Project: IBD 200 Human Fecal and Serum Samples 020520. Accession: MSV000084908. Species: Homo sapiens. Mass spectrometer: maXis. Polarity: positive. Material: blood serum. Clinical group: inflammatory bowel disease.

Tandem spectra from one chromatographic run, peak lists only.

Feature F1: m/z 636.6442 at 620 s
strong (>30%): 264.268
medium (5-30%): 123.043 250.257 252.265 253.272 265.269 282.275 354.372 393.143 600.607 618.616 619.612 633.145 634.143 635.135
weak (<5%): 181.084 266.274 283.282

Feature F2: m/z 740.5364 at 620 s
strong (>30%): 184.072
medium (5-30%): 120.964 164.005 185.076 197.079 599.501 603.526 697.484
weak (<5%): 123.038 341.157 400.016 534.279 577.516 600.456 600.501 737.562

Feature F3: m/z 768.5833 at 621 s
strong (>30%): 184.072
medium (5-30%): 185.076 627.537 628.541
weak (<5%): 341.305

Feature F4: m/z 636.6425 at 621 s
strong (>30%): 264.267
medium (5-30%): 250.252 265.272 282.284 283.279
weak (<5%): 121.099 251.129 251.256 252.268 323.147 618.620 634.154 634.417

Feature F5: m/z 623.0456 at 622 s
strong (>30%): 477.988 540.006
medium (5-30%): 331.953 351.962 393.966 395.963 413.976 415.971 455.990 457.983 475.994 478.987 541.007 558.016

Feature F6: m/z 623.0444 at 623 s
strong (>30%): 477.990 540.006 558.017
medium (5-30%): 289.941 331.951 393.969 413.976 415.968 455.984 457.981 475.991 478.980 541.013
weak (<5%): 125.990 247.933 329.953 333.945 416.950

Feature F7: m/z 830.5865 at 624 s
strong (>30%): 184.071 647.502 771.497
medium (5-30%): 86.095 146.981 185.076 625.522 648.511 649.519 658.602 770.494 772.495 772.572 773.503 776.593 828.538 829.050
weak (<5%): 325.162

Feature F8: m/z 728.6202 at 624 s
strong (>30%): 184.072 264.268
medium (5-30%): 236.237 265.269 282.280 337.275 530.529 548.538 685.428
weak (<5%): 185.074 252.259 519.534 549.546 686.442 710.593 711.598

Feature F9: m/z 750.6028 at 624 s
strong (>30%): 146.979 184.071 571.470
medium (5-30%): 80.946 361.267 363.287 389.297 549.482 611.543 695.456 696.477 707.487 748.626

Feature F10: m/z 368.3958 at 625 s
strong (>30%): 83.085 88.075 95.079 97.061 100.076 100.111 102.090 107.083 109.099 123.041 133.099 149.130 179.107 195.056 249.111

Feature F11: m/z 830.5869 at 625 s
strong (>30%): 184.072 647.500 648.511
medium (5-30%): 133.085 146.978 175.135 205.154 535.296 625.515 649.514 771.495 772.504 772.575 773.505 774.512 827.680 828.548
weak (<5%): 776.604

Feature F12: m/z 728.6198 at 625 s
strong (>30%): 184.072
medium (5-30%): 236.238 264.268 265.275 530.529 548.539 685.436 710.593
weak (<5%): 185.073 254.249 267.116 282.275 337.266 338.279 549.546 658.625 686.444 711.599
